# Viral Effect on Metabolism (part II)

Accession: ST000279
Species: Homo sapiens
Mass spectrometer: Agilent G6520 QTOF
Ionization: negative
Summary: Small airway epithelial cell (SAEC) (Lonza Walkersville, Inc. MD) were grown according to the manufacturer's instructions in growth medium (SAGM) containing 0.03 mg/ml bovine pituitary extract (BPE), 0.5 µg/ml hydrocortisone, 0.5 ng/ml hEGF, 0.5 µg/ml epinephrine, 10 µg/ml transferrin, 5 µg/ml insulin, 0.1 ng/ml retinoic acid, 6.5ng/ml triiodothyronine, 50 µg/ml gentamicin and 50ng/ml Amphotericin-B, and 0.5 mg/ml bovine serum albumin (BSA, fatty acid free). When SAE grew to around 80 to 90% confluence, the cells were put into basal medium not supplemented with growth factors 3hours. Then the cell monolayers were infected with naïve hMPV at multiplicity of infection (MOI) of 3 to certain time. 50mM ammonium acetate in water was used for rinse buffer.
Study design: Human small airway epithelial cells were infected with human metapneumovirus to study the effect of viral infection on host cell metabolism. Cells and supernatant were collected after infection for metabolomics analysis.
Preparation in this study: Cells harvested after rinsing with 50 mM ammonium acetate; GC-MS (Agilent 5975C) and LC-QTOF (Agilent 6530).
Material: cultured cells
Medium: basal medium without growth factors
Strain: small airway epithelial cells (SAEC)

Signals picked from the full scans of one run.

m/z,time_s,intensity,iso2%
271.030,1324,1.3e3,-
168.964,1324,1.1e3,-
263.040,1324,1.1e3,-
220.889,1324,1.0e3,-
450.311,1325,1.3e3,-
476.338,1328,1.9e3,-
132.998,1328,1.1e3,-
356.994,1329,1.4e3,-
166.976,1333,1.2e3,-
293.888,1333,9.8e2,-
116.998,1333,9.8e2,-
286.912,1335,3.3e3,-
356.996,1335,1.1e3,-
167.024,1336,1.4e3,-
271.026,1336,1.3e3,-
195.034,1337,1.1e3,-
391.249,1337,1.1e3,-
209.067,1339,1.4e3,-
288.908,1340,1.2e3,-
380.903,1340,1.2e3,-
461.283,1340,1.1e3,-
270.881,1341,1.5e3,-
312.986,1341,1.2e3,-
196.993,1341,1.1e3,-
432.262,1343,1.0e3,-
234.923,1346,2.3e3,-
450.316,1346,1.3e3,-
253.070,1347,1.4e3,-
196.995,1348,1.3e3,-
256.236,1349,2.5e3,-
259.920,1349,1.5e3,-
205.054,1349,1.0e3,-
459.308,1352,1.5e3,-
137.936,1352,1.4e3,-
260.918,1352,1.3e3,-
132.996,1352,1.1e3,-
356.993,1354,1.7e3,-
214.915,1358,1.7e3,-
196.905,1358,1.1e3,-
423.274,1359,1.2e3,-
